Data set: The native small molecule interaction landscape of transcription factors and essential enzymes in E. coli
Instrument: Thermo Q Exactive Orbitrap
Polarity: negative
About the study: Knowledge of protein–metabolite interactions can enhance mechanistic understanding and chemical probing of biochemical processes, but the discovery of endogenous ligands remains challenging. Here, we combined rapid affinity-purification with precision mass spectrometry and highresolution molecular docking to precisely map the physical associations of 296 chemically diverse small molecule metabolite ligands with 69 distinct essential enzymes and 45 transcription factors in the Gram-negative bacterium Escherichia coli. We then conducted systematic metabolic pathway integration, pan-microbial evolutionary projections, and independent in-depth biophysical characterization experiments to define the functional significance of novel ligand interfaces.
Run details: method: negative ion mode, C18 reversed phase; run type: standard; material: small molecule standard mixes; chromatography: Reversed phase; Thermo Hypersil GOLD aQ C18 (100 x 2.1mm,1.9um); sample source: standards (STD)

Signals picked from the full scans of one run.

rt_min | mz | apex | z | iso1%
0.90 | 172.867 | 9.4e4 | 1 | 19
0.90 | 344.884 | 8.3e4 | - | -
0.90 | 526.828 | 5.3e4 | - | -
0.90 | 456.819 | 5.1e4 | - | -
0.90 | 474.842 | 3.8e4 | - | -
0.90 | 154.973 | 3.6e4 | - | -
0.90 | 588.813 | 3.5e4 | - | -
0.90 | 310.887 | 3.0e4 | - | -
0.90 | 402.840 | 3.0e4 | - | -
0.90 | 166.959 | 2.7e4 | - | -
0.90 | 294.946 | 2.6e4 | - | -
0.90 | 311.924 | 2.4e4 | - | -
0.90 | 270.874 | 2.2e4 | - | -
0.90 | 191.945 | 2.1e4 | - | -
0.90 | 510.848 | 2.1e4 | - | -
0.90 | 279.942 | 2.0e4 | - | -
0.90 | 364.967 | 1.9e4 | - | -
0.92 | 180.955 | 1.2e5 | - | -
0.92 | 254.956 | 1.0e5 | - | -
0.92 | 242.975 | 7.5e4 | - | -
0.92 | 200.964 | 6.8e4 | - | -
0.92 | 307.936 | 6.4e4 | - | -
0.92 | 282.019 | 5.5e4 | - | -
0.92 | 225.965 | 5.0e4 | - | -
0.92 | 196.984 | 4.8e4 | - | -
0.92 | 330.069 | 4.7e4 | - | -
0.92 | 232.936 | 4.2e4 | - | -
0.92 | 268.903 | 4.1e4 | - | -
0.92 | 154.959 | 4.0e4 | - | -
0.92 | 238.000 | 3.8e4 | - | -
0.92 | 286.982 | 3.7e4 | - | -
0.92 | 312.920 | 3.6e4 | - | -
0.92 | 236.113 | 3.4e4 | - | -
0.92 | 312.040 | 3.3e4 | - | -
0.92 | 234.932 | 3.1e4 | - | -
0.92 | 288.978 | 3.1e4 | - | -
0.92 | 316.889 | 2.8e4 | - | -
0.92 | 158.846 | 2.8e4 | - | -
0.92 | 458.030 | 2.8e4 | - | -
0.92 | 759.922 | 2.6e4 | - | -
0.92 | 191.994 | 2.5e4 | - | -
0.92 | 292.958 | 2.5e4 | - | -
0.92 | 380.015 | 2.5e4 | - | -
0.92 | 548.797 | 2.4e4 | - | -
0.92 | 196.969 | 2.4e4 | - | -
0.92 | 187.860 | 2.3e4 | - | -
0.92 | 295.888 | 2.2e4 | - | -
0.92 | 240.977 | 2.2e4 | - | -
0.92 | 412.838 | 2.1e4 | - | -
0.92 | 441.997 | 1.8e4 | - | -
0.94 | 240.910 | 1.0e5 | - | -
0.94 | 244.972 | 9.7e4 | - | -
0.94 | 500.014 | 8.8e4 | - | -
0.94 | 214.926 | 8.5e4 | - | -
0.94 | 320.953 | 7.8e4 | - | -
0.94 | 271.970 | 7.2e4 | - | -
0.94 | 370.056 | 6.4e4 | - | -
0.94 | 370.890 | 6.2e4 | - | -
0.94 | 430.035 | 5.9e4 | - | -
0.94 | 184.949 | 5.7e4 | - | -
0.94 | 308.934 | 5.7e4 | - | -
0.94 | 406.050 | 5.7e4 | - | -
0.94 | 583.966 | 5.1e4 | - | -
0.94 | 340.023 | 5.0e4 | - | -
0.94 | 322.949 | 4.8e4 | - | -
0.94 | 326.864 | 4.5e4 | - | -
0.94 | 254.025 | 4.3e4 | - | -
0.94 | 603.973 | 4.2e4 | - | -
0.94 | 255.946 | 4.1e4 | - | -
0.94 | 241.096 | 4.1e4 | - | -
0.94 | 346.083 | 3.9e4 | - | -
0.94 | 374.078 | 3.5e4 | - | -
0.94 | 291.923 | 3.4e4 | - | -
0.94 | 246.967 | 3.4e4 | - | -
0.94 | 395.992 | 3.4e4 | - | -
0.94 | 425.966 | 3.3e4 | - | -
0.94 | 261.931 | 3.3e4 | - | -
0.94 | 629.971 | 3.2e4 | - | -
0.94 | 202.960 | 3.1e4 | - | -
0.94 | 198.966 | 2.9e4 | - | -
0.94 | 179.959 | 2.9e4 | - | -
0.94 | 332.002 | 2.8e4 | - | -
0.94 | 469.981 | 2.6e4 | - | -
0.94 | 300.067 | 2.4e4 | - | -
0.94 | 212.074 | 2.3e4 | - | -
0.94 | 294.909 | 2.0e4 | - | -
0.94 | 276.944 | 1.6e4 | - | -
0.95 | 386.868 | 9.7e4 | - | -
0.95 | 536.851 | 2.3e4 | - | -
0.97 | 398.844 | 3.8e4 | - | -
0.97 | 344.867 | 3.6e4 | - | -
0.97 | 263.938 | 2.1e4 | - | -
0.97 | 166.832 | 1.9e4 | - | -
0.97 | 297.996 | 1.8e4 | - | -
0.97 | 369.871 | 1.6e4 | - | -
0.99 | 268.886 | 5.2e4 | - | -
0.99 | 486.792 | 4.7e4 | - | -
0.99 | 222.850 | 2.8e4 | - | -
0.99 | 250.987 | 2.3e4 | - | -
0.99 | 189.857 | 1.9e4 | - | -
0.99 | 400.841 | 1.4e4 | - | -
1.01 | 328.859 | 2.2e4 | - | -
1.01 | 239.013 | 1.8e4 | - | -
1.01 | 158.081 | 1.3e4 | - | -
1.01 | 410.867 | 1.3e4 | - | -
1.01 | 372.888 | 1.3e4 | - | -
1.01 | 201.022 | 1.2e4 | - | -
1.02 | 212.915 | 4.1e4 | - | -
1.02 | 309.102 | 3.8e4 | - | -
1.02 | 428.819 | 3.7e4 | - | -
1.02 | 470.819 | 3.0e4 | - | -
1.02 | 243.909 | 2.0e4 | - | -
1.02 | 230.881 | 1.6e4 | - | -
1.02 | 446.834 | 1.5e4 | - | -
1.02 | 371.891 | 1.4e4 | - | -
1.02 | 444.792 | 1.3e4 | - | -
1.02 | 406.904 | 1.0e4 | - | -
1.04 | 410.955 | 8.9e4 | - | -
1.04 | 380.923 | 1.7e4 | - | -
1.04 | 474.825 | 1.5e4 | - | -
1.04 | 387.868 | 1.4e4 | - | -
1.06 | 184.875 | 3.2e4 | - | -
1.06 | 234.992 | 2.5e4 | - | -
1.06 | 328.889 | 2.2e4 | - | -
1.06 | 430.816 | 1.7e4 | - | -
1.06 | 384.956 | 1.5e4 | - | -
1.06 | 404.840 | 1.4e4 | - | -
1.06 | 291.003 | 9.8e3 | - | -
1.06 | 265.020 | 9.5e3 | - | -
1.06 | 460.882 | 8.2e3 | - | -
1.08 | 346.864 | 1.4e4 | - | -
1.10 | 510.832 | 9.0e3 | - | -
1.10 | 252.878 | 8.1e3 | - | -
1.12 | 156.995 | 4.7e4 | - | -
1.12 | 528.009 | 2.2e4 | - | -
1.12 | 348.973 | 2.0e4 | - | -
1.12 | 253.003 | 1.7e4 | - | -
1.12 | 482.004 | 1.2e4 | - | -
1.12 | 173.044 | 5.5e3 | - | -
1.13 | 250.083 | 8.6e4 | 1 | 13
1.13 | 236.067 | 4.3e4 | - | -
1.13 | 398.051 | 3.8e4 | - | -
1.13 | 449.978 | 3.5e4 | - | -
1.13 | 352.046 | 1.7e4 | - | -
1.13 | 252.908 | 1.3e4 | - | -
1.13 | 192.077 | 1.3e4 | - | -
1.13 | 336.069 | 1.2e4 | - | -
1.13 | 202.886 | 1.2e4 | - | -
1.13 | 241.050 | 1.1e4 | - | -
1.13 | 460.938 | 9.0e3 | - | -
1.13 | 239.982 | 8.2e3 | - | -
1.13 | 366.896 | 7.8e3 | - | -
1.13 | 269.091 | 7.7e3 | - | -
1.13 | 286.964 | 7.1e3 | - | -
1.13 | 460.793 | 5.4e3 | - | -
1.15 | 220.853 | 4.2e4 | - | -
1.15 | 388.864 | 2.3e4 | - | -
1.15 | 304.042 | 2.0e4 | - | -
1.15 | 218.056 | 2.0e4 | - | -
1.15 | 309.991 | 1.5e4 | - | -
1.15 | 300.895 | 8.5e3 | - | -
1.15 | 324.898 | 5.9e3 | - | -
1.17 | 302.891 | 8.1e3 | - | -
1.17 | 302.009 | 7.1e3 | - | -
1.17 | 262.898 | 6.6e3 | - | -
1.19 | 234.920 | 2.7e4 | - | -
1.19 | 253.017 | 2.0e4 | - | -
1.19 | 407.033 | 9.0e3 | - | -
1.19 | 207.836 | 8.8e3 | - | -
1.21 | 269.248 | 6.1e3 | - | -
1.21 | 286.853 | 6.0e3 | - | -
1.23 | 343.995 | 2.5e4 | - | -
1.23 | 400.935 | 1.2e4 | - | -
1.23 | 285.065 | 8.2e3 | - | -
1.23 | 532.777 | 4.6e3 | - | -
1.24 | 172.990 | 4.4e3 | - | -
1.26 | 213.022 | 9.7e3 | - | -
1.26 | 254.999 | 7.5e3 | - | -
1.26 | 194.960 | 6.3e3 | - | -
1.28 | 221.842 | 3.2e4 | - | -
1.28 | 237.994 | 9.3e3 | - | -
1.28 | 317.876 | 6.5e3 | - | -
1.28 | 277.144 | 6.0e3 | - | -
1.28 | 242.887 | 4.8e3 | - | -
1.28 | 198.938 | 4.6e3 | - | -
1.30 | 270.977 | 5.1e4 | 1 | 11
1.30 | 222.973 | 7.1e3 | - | -
1.30 | 324.897 | 6.5e3 | - | -
1.32 | 368.909 | 2.8e4 | - | -
1.32 | 197.027 | 6.9e3 | - | -
1.32 | 224.023 | 6.7e3 | - | -
1.34 | 243.018 | 9.6e4 | 1 | 10
1.34 | 238.950 | 5.6e4 | - | -
1.34 | 372.976 | 2.1e4 | - | -
1.34 | 232.924 | 1.8e4 | - | -
1.34 | 224.971 | 1.1e4 | - | -
1.34 | 356.999 | 8.4e3 | - | -
1.34 | 285.080 | 5.8e3 | - | -
1.34 | 311.974 | 5.2e3 | - | -
1.34 | 235.919 | 4.9e3 | - | -
1.35 | 255.822 | 2.7e4 | - | -
1.35 | 259.816 | 1.1e4 | - | -
1.35 | 227.041 | 9.3e3 | - | -
1.35 | 306.848 | 7.6e3 | - | -
1.35 | 215.023 | 7.2e3 | - | -
1.35 | 250.912 | 7.0e3 | - | -
1.35 | 294.910 | 5.2e3 | - | -
1.35 | 228.922 | 5.2e3 | - | -
1.35 | 314.834 | 4.7e3 | - | -
1.35 | 250.874 | 4.3e3 | - | -
1.35 | 298.862 | 4.2e3 | - | -
1.37 | 260.948 | 7.3e3 | - | -
1.37 | 273.029 | 4.7e3 | - | -
1.37 | 200.929 | 4.0e3 | - | -
1.39 | 377.041 | 2.3e4 | - | -
1.39 | 423.046 | 1.1e4 | - | -
1.39 | 352.932 | 6.2e3 | - | -
1.39 | 344.981 | 5.4e3 | - | -
1.41 | 159.119 | 2.8e4 | - | -
1.41 | 379.038 | 1.5e4 | - | -
1.41 | 232.989 | 1.3e4 | - | -
1.41 | 415.014 | 9.9e3 | - | -
1.41 | 230.903 | 5.2e3 | - | -
1.43 | 341.019 | 4.8e4 | - | -
1.43 | 257.819 | 2.9e4 | - | -
1.43 | 213.879 | 2.1e4 | - | -
1.43 | 413.017 | 1.4e4 | - | -
1.43 | 325.041 | 1.1e4 | - | -
1.43 | 159.891 | 8.5e3 | - | -
1.43 | 277.965 | 8.2e3 | - | -
1.43 | 317.830 | 7.4e3 | - | -
1.43 | 241.988 | 7.1e3 | - | -
1.45 | 352.046 | 1.1e5 | 1 | 14
1.45 | 528.009 | 9.2e4 | 1 | 16
1.45 | 388.023 | 9.1e4 | 1 | 12
1.45 | 482.003 | 7.7e4 | 1 | 19
1.45 | 152.045 | 6.2e4 | - | -
1.45 | 269.091 | 5.6e4 | - | -
1.45 | 621.147 | 5.2e4 | - | -
1.45 | 177.902 | 3.9e4 | - | -
1.45 | 162.055 | 3.5e4 | 1 | 17
1.45 | 161.841 | 2.7e4 | - | -
1.45 | 466.040 | 2.6e4 | - | -
1.45 | 336.081 | 2.6e4 | - | -
1.45 | 243.033 | 2.5e4 | - | -
1.45 | 611.961 | 2.5e4 | - | -
1.45 | 368.018 | 2.5e4 | - | -
1.45 | 462.046 | 2.4e4 | - | -
1.45 | 382.074 | 2.4e4 | - | -
1.45 | 517.980 | 2.4e4 | - | -
1.45 | 336.069 | 2.4e4 | - | -
1.45 | 159.013 | 2.3e4 | - | -
1.45 | 235.998 | 2.3e4 | - | -
1.45 | 377.993 | 2.2e4 | - | -
1.45 | 502.010 | 2.2e4 | - | -
1.45 | 233.763 | 2.1e4 | - | -
1.45 | 420.033 | 2.1e4 | - | -
1.45 | 331.089 | 1.9e4 | - | -
1.45 | 466.024 | 1.8e4 | - | -
1.45 | 342.016 | 1.8e4 | - | -
1.45 | 471.974 | 1.4e4 | - | -
1.45 | 585.961 | 1.2e4 | - | -
1.45 | 631.967 | 1.2e4 | - | -
1.45 | 456.010 | 1.1e4 | - | -
1.45 | 379.991 | 1.1e4 | - | -
1.45 | 315.833 | 8.9e3 | - | -
1.45 | 430.023 | 8.3e3 | - | -
1.45 | 225.969 | 7.6e3 | - | -
1.45 | 208.934 | 7.5e3 | - | -
1.45 | 242.929 | 7.4e3 | - | -
1.45 | 480.005 | 7.4e3 | - | -
1.45 | 405.987 | 7.0e3 | - | -
1.45 | 254.938 | 6.3e3 | - | -
1.45 | 169.013 | 6.2e3 | - | -
1.45 | 215.876 | 6.2e3 | - | -
1.45 | 185.008 | 6.1e3 | - | -
1.45 | 406.904 | 6.0e3 | - | -
1.45 | 181.071 | 4.5e3 | - | -
1.46 | 207.011 | 7.0e4 | 1 | 13
1.46 | 257.049 | 3.3e4 | - | -
1.46 | 159.117 | 2.0e4 | - | -
1.46 | 184.990 | 1.9e4 | - | -
1.46 | 266.089 | 1.8e4 | - | -
1.46 | 236.991 | 1.5e4 | - | -
1.46 | 165.018 | 1.3e4 | - | -
1.46 | 440.027 | 1.2e4 | - | -
1.46 | 283.931 | 9.4e3 | - | -
1.46 | 321.904 | 8.2e3 | - | -
1.46 | 258.991 | 7.3e3 | - | -
1.46 | 182.961 | 6.1e3 | - | -
1.46 | 319.908 | 5.8e3 | - | -
1.46 | 178.902 | 5.7e3 | - | -
1.46 | 280.093 | 5.6e3 | - | -
1.46 | 233.962 | 5.2e3 | - | -
1.46 | 183.102 | 5.1e3 | - | -
1.48 | 443.062 | 1.5e4 | - | -
1.48 | 243.069 | 9.3e3 | - | -
1.50 | 219.845 | 5.0e4 | - | -
1.50 | 174.895 | 5.7e3 | - | -
1.52 | 267.030 | 3.3e4 | - | -
1.52 | 255.033 | 1.1e4 | - | -
1.52 | 273.098 | 7.4e3 | - | -
1.52 | 158.060 | 6.9e3 | - | -
1.52 | 287.114 | 4.6e3 | - | -
1.52 | 272.869 | 4.4e3 | - | -
1.54 | 445.077 | 7.3e3 | - | -
1.54 | 244.163 | 6.3e3 | - | -
1.56 | 223.839 | 6.4e3 | - | -
1.57 | 241.082 | 1.2e4 | - | -
1.57 | 284.925 | 9.9e3 | - | -
1.57 | 202.050 | 8.7e3 | - | -
1.57 | 426.846 | 7.4e3 | - | -
1.57 | 311.974 | 5.8e3 | - | -
1.57 | 168.903 | 4.7e3 | - | -
1.59 | 267.990 | 9.0e3 | - | -
1.59 | 324.897 | 7.1e3 | - | -
1.59 | 213.007 | 5.1e3 | - | -
1.59 | 282.929 | 4.9e3 | - | -
1.61 | 294.909 | 7.4e3 | - | -
1.61 | 298.862 | 7.0e3 | - | -
1.63 | 167.051 | 1.6e4 | - | -
1.63 | 266.977 | 1.4e4 | - | -
1.63 | 283.887 | 9.0e3 | - | -
1.63 | 352.883 | 8.1e3 | - | -
1.63 | 198.939 | 7.4e3 | - | -
1.63 | 332.845 | 7.3e3 | - | -
1.63 | 250.912 | 6.6e3 | - | -
1.63 | 371.891 | 6.1e3 | - | -
1.63 | 312.883 | 5.5e3 | - | -
1.63 | 366.896 | 5.5e3 | - | -
1.63 | 297.243 | 4.4e3 | - | -
1.65 | 318.873 | 2.9e4 | - | -
1.65 | 241.944 | 1.8e4 | - | -
1.65 | 164.034 | 8.6e3 | - | -
1.65 | 329.891 | 8.6e3 | - | -
1.65 | 266.103 | 7.2e3 | - | -
1.65 | 420.891 | 6.7e3 | - | -
1.65 | 166.835 | 6.5e3 | - | -
1.65 | 179.840 | 5.2e3 | - | -
1.65 | 369.872 | 4.5e3 | - | -
1.65 | 269.248 | 4.2e3 | - | -
1.67 | 547.051 | 4.8e4 | - | -
1.67 | 270.109 | 2.9e4 | - | -
1.67 | 521.052 | 2.1e4 | - | -
1.67 | 269.045 | 1.9e4 | - | -
1.67 | 245.103 | 1.8e4 | - | -
1.67 | 485.081 | 1.3e4 | - | -
1.67 | 238.083 | 1.3e4 | - | -
1.67 | 345.094 | 1.2e4 | - | -
1.67 | 659.232 | 1.1e4 | - | -
1.67 | 193.108 | 9.8e3 | - | -
1.67 | 211.119 | 9.4e3 | - | -
1.67 | 289.009 | 8.4e3 | - | -
1.67 | 279.029 | 8.2e3 | - | -
1.67 | 186.914 | 7.9e3 | - | -
1.67 | 190.014 | 6.4e3 | - | -
1.67 | 170.870 | 5.5e3 | - | -
1.67 | 317.830 | 4.4e3 | - | -
1.68 | 407.065 | 5.3e4 | 1 | 16
1.68 | 255.110 | 4.6e4 | 1 | 13
1.68 | 426.998 | 3.2e4 | - | -
1.68 | 269.125 | 3.0e4 | - | -
1.68 | 401.116 | 3.0e4 | 1 | 22
1.68 | 213.087 | 2.8e4 | - | -
1.68 | 237.099 | 2.8e4 | - | -
1.68 | 288.133 | 2.5e4 | - | -
1.68 | 281.063 | 2.1e4 | - | -
1.68 | 397.036 | 1.5e4 | - | -
1.68 | 575.279 | 1.4e4 | - | -
1.68 | 245.114 | 1.3e4 | - | -
1.68 | 537.022 | 1.2e4 | - | -
1.68 | 195.145 | 1.1e4 | - | -
1.68 | 195.077 | 1.1e4 | - | -
1.68 | 400.999 | 9.9e3 | - | -
1.68 | 365.028 | 9.0e3 | - | -
1.68 | 323.112 | 8.9e3 | - | -
1.68 | 505.075 | 8.8e3 | - | -
1.68 | 531.074 | 8.7e3 | - | -
1.68 | 267.007 | 8.4e3 | - | -
1.68 | 399.033 | 8.3e3 | - | -
1.68 | 190.036 | 8.2e3 | - | -
1.68 | 391.087 | 7.1e3 | - | -
1.68 | 169.097 | 6.5e3 | - | -
1.68 | 277.059 | 5.8e3 | - | -
1.68 | 421.087 | 5.5e3 | - | -
1.68 | 318.907 | 4.7e3 | - | -
1.70 | 355.123 | 2.2e4 | - | -
1.70 | 651.009 | 9.7e3 | - | -
1.70 | 205.839 | 7.7e3 | - | -
1.70 | 155.865 | 7.1e3 | - | -
1.70 | 220.072 | 6.9e3 | - | -
1.70 | 357.007 | 6.8e3 | - | -
1.70 | 362.904 | 6.2e3 | - | -
1.70 | 317.876 | 6.0e3 | - | -
1.70 | 272.899 | 5.8e3 | - | -
1.70 | 293.057 | 5.5e3 | - | -
1.70 | 412.865 | 5.5e3 | - | -
1.70 | 581.056 | 5.2e3 | - | -
1.70 | 279.856 | 4.9e3 | - | -
1.70 | 192.856 | 4.6e3 | - | -
